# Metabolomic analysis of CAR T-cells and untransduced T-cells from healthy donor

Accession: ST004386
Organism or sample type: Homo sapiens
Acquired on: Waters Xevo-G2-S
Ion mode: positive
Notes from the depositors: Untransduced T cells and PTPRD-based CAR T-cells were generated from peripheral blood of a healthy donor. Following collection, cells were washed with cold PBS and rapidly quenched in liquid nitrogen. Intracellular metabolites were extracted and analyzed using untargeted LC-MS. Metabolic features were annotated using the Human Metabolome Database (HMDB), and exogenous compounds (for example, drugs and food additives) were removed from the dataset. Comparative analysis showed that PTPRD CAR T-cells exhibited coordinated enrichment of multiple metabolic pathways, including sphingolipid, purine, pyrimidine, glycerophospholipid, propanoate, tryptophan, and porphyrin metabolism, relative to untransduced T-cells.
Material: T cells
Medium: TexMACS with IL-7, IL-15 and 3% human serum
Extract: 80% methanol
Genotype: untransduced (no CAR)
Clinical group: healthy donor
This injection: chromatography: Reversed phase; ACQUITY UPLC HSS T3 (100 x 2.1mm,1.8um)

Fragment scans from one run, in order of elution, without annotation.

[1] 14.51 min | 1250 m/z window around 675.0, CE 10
- major: 710.5	709.5	666.5	665.5	621.5	591.4	371.2	365.2	357.2	349.2	326.4	279.1	242.3	201.1	185.2	184.1	99.0	85.0

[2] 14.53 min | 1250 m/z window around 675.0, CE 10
- major: 710.5	709.5	665.5	326.4	279.1	210.2	201.1	185.2	99.0	85.0
- minor: 725.5	621.5	507.4	475.4	428.4	365.2	242.3	184.1

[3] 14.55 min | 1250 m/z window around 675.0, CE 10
- major: 710.5	709.5	665.5	507.4	475.4	428.4	365.2	326.4	279.1	242.3	210.2	201.1	185.2	99.0	85.0
- minor: 371.2	351.2	184.1

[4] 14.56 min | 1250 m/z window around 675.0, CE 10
- major: 754.5	753.5	710.5	709.5	459.4	371.2	365.2	357.2	351.2	349.2	326.4	279.1	242.3	201.1	185.2	184.1	99.0	85.0

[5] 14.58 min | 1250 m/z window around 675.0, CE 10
- major: 754.5	753.5	709.5	371.2	365.2	357.2	351.2	349.2	326.4	320.3	279.1	242.3	201.1	185.2	184.1	101.0	99.0	85.0

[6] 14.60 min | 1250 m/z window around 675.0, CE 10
- major: 754.5	753.5	709.5	503.4	393.2	371.2	365.2	357.2	349.2	326.4	320.3	279.1	242.3	201.1	184.1	101.0	99.0	85.0

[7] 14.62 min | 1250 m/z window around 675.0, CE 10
- major: 797.6	753.5	503.4	371.2	365.2	357.2	351.2	349.2	326.4	320.3	305.2	279.1	242.3	201.1	184.1	133.1	99.0	85.0

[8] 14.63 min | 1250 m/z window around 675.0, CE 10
- major: 797.6	503.4	437.3	393.2	371.2	365.2	357.2	351.2	349.2	326.4	320.3	279.1	242.3	201.1	186.2	184.1	99.0	85.0

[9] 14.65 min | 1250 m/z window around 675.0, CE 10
- major: 797.6	503.4	393.2	371.2	365.2	357.2	351.2	349.2	326.4	305.2	279.1	242.3	201.1	186.2	184.1	101.0	99.0	85.0

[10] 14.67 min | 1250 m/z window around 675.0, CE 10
- major: 547.4	371.3	371.2	365.2	357.2	351.2	349.2	326.4	318.3	279.1	242.3	235.2	201.1	186.2	184.1	101.0	99.0	85.0

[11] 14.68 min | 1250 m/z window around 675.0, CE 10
- major: 547.4	393.2	371.3	371.2	365.2	357.2	351.2	349.2	326.4	321.2	279.1	242.3	201.1	186.2	184.1	101.0	99.0	85.0

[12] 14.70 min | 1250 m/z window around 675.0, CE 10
- major: 547.4	393.2	371.3	371.2	365.2	357.2	351.2	349.2	326.4	305.2	279.1	242.3	201.1	186.2	184.1	101.0	99.0	85.0

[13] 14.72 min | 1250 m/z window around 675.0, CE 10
- major: 393.2	371.3	371.2	365.2	357.2	351.2	349.2	326.4	305.2	289.2	279.1	242.3	201.1	186.2	184.1	101.0	99.0	85.0

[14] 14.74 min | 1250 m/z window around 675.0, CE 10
- major: 437.3	393.2	371.2	365.2	357.2	351.2	349.2	326.4	320.3	289.2	279.1	242.3	201.1	186.2	184.1	101.0	99.0	85.0

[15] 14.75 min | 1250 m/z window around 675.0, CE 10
- major: 591.5	393.2	371.2	365.2	357.2	351.2	349.2	326.4	320.3	318.3	305.2	279.1	242.3	201.1	186.2	184.1	99.0	85.0

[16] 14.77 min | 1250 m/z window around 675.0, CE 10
- major: 437.3	415.3	393.2	371.2	366.2	365.2	357.2	351.2	349.2	326.4	320.3	279.1	242.3	201.1	186.2	184.1	99.0	85.0

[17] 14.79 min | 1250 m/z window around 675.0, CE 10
- major: 623.4	605.4	415.3	393.2	371.2	366.2	365.2	357.2	351.2	349.2	326.4	305.2	279.1	242.3	201.1	184.1	99.0	85.0

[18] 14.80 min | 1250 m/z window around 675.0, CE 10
- major: 605.4	540.5	415.3	371.2	366.2	365.2	357.2	351.2	349.2	326.4	318.3	279.1	242.3	201.1	184.1	99.0	85.0
- minor: 186.2

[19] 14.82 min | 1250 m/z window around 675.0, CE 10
- major: 605.4	540.5	415.3	371.2	365.2	357.2	351.2	349.2	341.1	326.4	320.3	318.3	279.1	242.3	201.1	184.1	99.0	85.0

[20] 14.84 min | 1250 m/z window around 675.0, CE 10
- major: 605.4	459.3	371.2	365.2	357.2	351.2	349.2	341.1	326.4	320.3	318.3	279.1	242.3	201.1	184.1	101.0	99.0	85.0

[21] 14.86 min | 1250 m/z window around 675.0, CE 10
- major: 605.4	459.3	371.2	366.2	365.2	357.2	351.2	349.2	326.4	320.3	318.3	279.1	242.3	201.1	199.2	184.1	99.0	85.0

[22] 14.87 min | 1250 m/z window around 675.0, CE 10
- major: 631.4	605.4	460.3	459.3	371.2	365.2	357.2	349.2	326.4	320.3	279.1	242.3	201.1	199.2	184.1	99.0	85.0
- minor: 351.2

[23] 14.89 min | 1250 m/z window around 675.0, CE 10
- major: 679.5	631.4	605.4	459.3	443.2	371.2	365.2	357.2	351.2	326.4	320.3	279.1	242.3	201.1	199.2	184.1	99.0	85.0

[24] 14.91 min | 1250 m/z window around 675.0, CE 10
- major: 679.5	675.5	605.4	503.4	459.3	371.2	365.2	357.2	349.2	326.4	320.3	279.1	242.3	201.1	199.2	184.1	99.0	85.0

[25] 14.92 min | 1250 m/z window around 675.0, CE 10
- major: 679.5	675.5	605.4	504.4	503.4	459.3	371.2	365.2	357.2	326.4	318.3	279.1	242.3	201.1	199.2	184.1	99.0	85.0

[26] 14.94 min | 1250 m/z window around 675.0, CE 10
- major: 679.5	675.4	504.4	503.4	365.2	335.2	318.3	279.1	242.3	201.1	199.2	184.1	99.0	85.0
- minor: 459.3	371.2	357.2	326.4

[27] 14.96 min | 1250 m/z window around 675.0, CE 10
- major: 719.5	679.5	675.4	547.4	503.4	459.3	371.2	365.2	335.2	326.4	318.3	279.1	242.3	201.1	199.2	184.1	99.0	85.0

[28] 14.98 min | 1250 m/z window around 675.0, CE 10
- major: 719.5	679.5	548.4	547.4	335.2	279.1	201.1	199.2	99.0	85.0
- minor: 503.4	459.3	371.2	365.2	326.4	318.3	242.3	184.1

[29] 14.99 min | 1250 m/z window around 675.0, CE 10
- major: 719.5	548.4	547.4	199.2	85.0
- minor: 720.5	679.5	563.4	459.3	371.2	365.2	326.4	318.3	279.1	242.3	201.1	184.1	99.0

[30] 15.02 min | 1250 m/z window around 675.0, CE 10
- major: 763.5	679.5	592.4	591.4	547.4	318.3	279.1	201.1	199.2	85.0
- minor: 764.5	719.5	607.4	548.4	326.4	319.3	184.1	99.0

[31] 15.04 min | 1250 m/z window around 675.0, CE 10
- major: 592.4	591.4	199.2
- minor: 764.5	763.5	679.5	607.4	593.4	586.5	547.4	371.2	318.3	279.1	242.3	201.1	184.1	99.0	85.0

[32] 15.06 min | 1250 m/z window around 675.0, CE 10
- major: 592.4	591.4	199.2
- minor: 807.5	763.5	679.5	635.5	607.4	593.4	586.5	547.4	371.2	318.3	279.1	201.1	184.1	99.0	85.0

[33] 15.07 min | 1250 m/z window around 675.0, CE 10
- major: 807.5	636.5	635.5	592.4	591.4	199.2	85.0
- minor: 808.5	763.5	679.5	651.4	637.5	607.4	301.2	279.1	201.1	184.1	99.0

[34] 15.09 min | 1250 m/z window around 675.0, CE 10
- major: 636.5	635.5	199.2
- minor: 808.5	807.5	679.5	652.4	651.4	637.5	630.5	592.4	591.4	301.2	279.1	201.1	184.1	99.0	85.0

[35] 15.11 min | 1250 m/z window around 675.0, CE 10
- major: 679.5	636.5	635.5	199.2
- minor: 852.6	851.6	807.5	680.5	651.4	637.5	630.5	591.4	519.4	279.1	201.1	184.1	99.0	85.0

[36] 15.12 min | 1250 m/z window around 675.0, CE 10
- major: 851.6	680.5	679.5	635.5	301.2	199.2
- minor: 852.6	695.5	681.5	651.4	636.5	591.4	279.1	201.1	184.1	149.0	99.0	85.0

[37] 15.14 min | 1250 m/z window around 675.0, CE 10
- major: 680.5	679.5	301.2	199.2	149.0
- minor: 895.6	851.6	723.5	695.5	681.5	674.5	635.5	279.1	261.1	201.1	184.1	99.0	85.0

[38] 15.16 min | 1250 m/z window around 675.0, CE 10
- major: 895.6	724.5	723.5	680.5	679.5	635.5	301.2	279.1	199.2	149.0	85.0
- minor: 896.6	739.5	695.5	563.4	201.1	184.1	99.0

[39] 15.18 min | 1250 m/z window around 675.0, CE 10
- major: 739.5	724.5	723.5	679.5	301.2	199.2	85.0
- minor: 939.6	895.6	725.5	718.6	680.5	635.5	279.1	201.1	184.1	149.0	99.0

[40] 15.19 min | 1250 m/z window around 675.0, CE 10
- major: 939.6	768.5	767.5	739.5	724.5	723.5	679.5	279.1	201.1	199.2	85.0
- minor: 635.5	481.3	357.2	301.2	184.1	149.0	99.0

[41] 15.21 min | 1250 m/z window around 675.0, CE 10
- major: 783.5	768.5	767.5	723.5	318.3	279.1	201.1	199.2	184.1	99.0	85.0
- minor: 983.7	939.6	724.5	679.5	607.5	481.3	383.2

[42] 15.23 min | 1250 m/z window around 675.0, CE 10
- major: 983.7	811.6	783.5	768.5	767.5	723.5	383.2	318.3	279.1	201.1	199.2	184.1	99.0	85.0
- minor: 813.6	812.6	679.5	357.2

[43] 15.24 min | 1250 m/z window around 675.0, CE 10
- major: 827.5	813.6	812.6	811.6	768.5	767.5	723.5	525.3	383.2	371.2	318.3	279.1	242.3	201.1	199.2	184.1	99.0	85.0

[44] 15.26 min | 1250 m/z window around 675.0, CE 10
- major: 855.6	827.5	812.6	811.6	767.5	651.5	525.3	383.2	371.2	357.2	326.4	279.1	242.3	201.1	199.2	184.1	99.0	85.0

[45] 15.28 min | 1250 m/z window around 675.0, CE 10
- major: 856.6	855.6	811.6	525.3	384.2	383.2	371.2	357.2	279.1	242.3	201.1	199.2	184.1	99.0	85.0
- minor: 767.5	365.2	326.4

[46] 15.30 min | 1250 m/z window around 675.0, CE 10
- major: 855.6	480.3	479.3	383.2	279.1	201.1	199.2	184.1	99.0	85.0
- minor: 899.6	695.5	481.3	384.2	371.2	357.2	326.4	242.3

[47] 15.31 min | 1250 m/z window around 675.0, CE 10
- major: 480.3	479.3
- minor: 495.3	481.3	383.2	279.1	201.1	184.1	99.0	85.0

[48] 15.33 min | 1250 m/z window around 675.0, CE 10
- major: 480.3	479.3
- minor: 495.3	481.3	85.0

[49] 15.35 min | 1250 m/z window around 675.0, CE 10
- major: 480.3	479.3
- minor: 495.3	481.3	279.1	201.1	85.0

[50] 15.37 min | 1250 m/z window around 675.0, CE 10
- major: 480.3	479.3
- minor: 495.3	481.3	437.3	371.2	365.2	357.2	351.2	349.2	326.4	279.1	242.3	201.1	184.1	133.1	99.0	85.0

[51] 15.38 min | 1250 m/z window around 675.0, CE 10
- major: 480.3	479.3	279.1	201.1	184.1	85.0
- minor: 663.5	495.3	481.3	437.3	421.3	371.2	365.2	357.2	349.2	326.4	242.3	99.0

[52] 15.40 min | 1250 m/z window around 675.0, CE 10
- major: 480.3	479.3	437.3	421.3	371.2	357.2	279.1	201.1	184.1	99.0	85.0
- minor: 663.5	481.3	422.3	365.2	349.2	326.4	242.3

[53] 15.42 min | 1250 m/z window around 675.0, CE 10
- major: 479.3	437.2	422.3	421.3	85.0
- minor: 663.5	459.4	399.3	371.2	357.2	326.4	321.2	279.1	242.3	201.1	184.1	147.0	99.0

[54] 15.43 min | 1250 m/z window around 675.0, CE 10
- major: 479.3	459.4	437.3	422.3	421.3	279.1	85.0
- minor: 663.5	460.4	399.3	371.2	357.2	326.4	321.2	242.3	201.1	184.1	99.0

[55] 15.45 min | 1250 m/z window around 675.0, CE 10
- major: 460.4	459.4	421.3	279.1	201.1	85.0
- minor: 663.5	479.3	475.4	437.3	422.3	371.2	357.2	326.4	321.2	242.3	184.1	99.0

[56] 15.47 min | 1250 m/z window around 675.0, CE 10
- major: 663.5	479.3	460.4	459.4	437.3	421.3	371.2	361.3	357.2	326.4	279.1	242.3	201.1	184.1	99.0	85.0
- minor: 365.2	349.2

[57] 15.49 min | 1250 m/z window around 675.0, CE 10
- major: 663.5	459.4	421.3	385.3	371.2	362.3	361.3	357.2	326.4	279.1	242.3	201.1	184.1	99.0	85.0
- minor: 737.6	479.3	349.2

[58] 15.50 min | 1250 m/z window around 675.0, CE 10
- major: 737.6	663.5	459.4	421.3	385.3	385.2	371.2	361.3	357.2	349.2	326.4	279.1	242.3	201.1	184.1	133.1	99.0	85.0

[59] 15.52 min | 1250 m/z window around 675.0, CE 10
- major: 737.6	663.5	551.4	421.3	385.3	385.2	371.2	361.3	357.2	326.4	279.1	242.3	226.2	201.1	184.1	134.1	99.0	85.0

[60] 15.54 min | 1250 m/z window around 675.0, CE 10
- major: 737.6	551.4	421.3	385.3	385.2	371.2	357.2	326.4	279.1	242.3	226.2	201.1	184.1	134.1	104.1	99.0	85.0
- minor: 394.4

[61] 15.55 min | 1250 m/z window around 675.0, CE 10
- major: 737.6	421.3	406.3	405.3	371.2	361.3	357.2	279.1	242.3	226.2	201.1	184.1	104.1	99.0	85.0
- minor: 595.4	551.4	326.4

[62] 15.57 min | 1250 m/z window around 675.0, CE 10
- major: 595.4	546.3	524.3	479.2	406.3	405.3	361.3	279.1	184.1	85.0
- minor: 737.6	525.3	502.3	481.3	421.3	362.3	201.1	99.0

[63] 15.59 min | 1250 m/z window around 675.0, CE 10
- major: 595.4	546.3	524.3	502.3	481.3	479.2	406.3	405.3	362.3	361.3	337.3	279.1	201.1	184.1	85.0
- minor: 737.6	525.3	99.0

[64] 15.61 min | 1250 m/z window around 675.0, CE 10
- major: 737.6	639.4	595.4	546.3	524.3	481.3	479.2	445.4	405.3	361.3	338.3	337.3	320.3	279.1	201.1	184.1	99.0	85.0

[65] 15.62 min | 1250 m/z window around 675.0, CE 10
- major: 639.4	450.3	449.3	405.3	361.3	279.1	201.1	184.1	99.0	85.0
- minor: 737.6	595.4	371.2	357.2	338.3	320.3	242.3	133.1

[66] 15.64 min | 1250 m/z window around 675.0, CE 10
- major: 450.3	449.3
- minor: 683.5	639.4	489.4	465.3	371.2	361.3	357.2	326.4	279.1	242.3	227.2	201.1	184.1	133.1	99.0	85.0

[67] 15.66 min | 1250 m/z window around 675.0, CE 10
- major: 450.3	449.3
- minor: 683.5	639.4	489.4	465.3	371.2	357.2	326.4	296.3	279.1	242.3	227.2	201.1	184.1	133.1	99.0	85.0

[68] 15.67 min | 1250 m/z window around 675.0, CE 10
- major: 683.5	494.4	493.4	449.3	85.0
- minor: 639.4	450.3	445.4	371.2	327.1	320.3	296.3	279.1	242.3	227.2	201.1	184.1	99.0

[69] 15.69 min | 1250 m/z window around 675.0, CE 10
- major: 494.4	493.4
- minor: 727.5	683.5	533.4	516.4	509.3	495.4	449.3	371.2	320.3	279.1	201.1	184.1	99.0	85.0

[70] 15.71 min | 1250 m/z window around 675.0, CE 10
- major: 494.4	493.4
- minor: 727.5	537.4	516.4	509.3	495.4	471.4	279.1	184.1	85.0

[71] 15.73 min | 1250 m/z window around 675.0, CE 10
- major: 538.4	537.4	493.4
- minor: 560.5	553.4	539.4	532.4	515.4	509.3	494.4	489.4	279.1	227.2	201.1	184.1	133.1	99.0	85.0

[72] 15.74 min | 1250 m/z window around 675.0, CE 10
- major: 538.4	537.4
- minor: 581.4	560.5	553.4	539.4	532.4	515.4	493.4

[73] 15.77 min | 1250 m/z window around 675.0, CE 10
- major: 582.4	581.4	537.4
- minor: 604.5	598.4	597.4	583.4	576.5	559.4	553.4	538.4	493.4	133.1

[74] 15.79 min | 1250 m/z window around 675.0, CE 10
- major: 625.4	582.4	581.4
- minor: 641.4	626.4	604.5	598.4	597.4	583.4	577.5	576.5	559.4	538.4	537.4	133.1
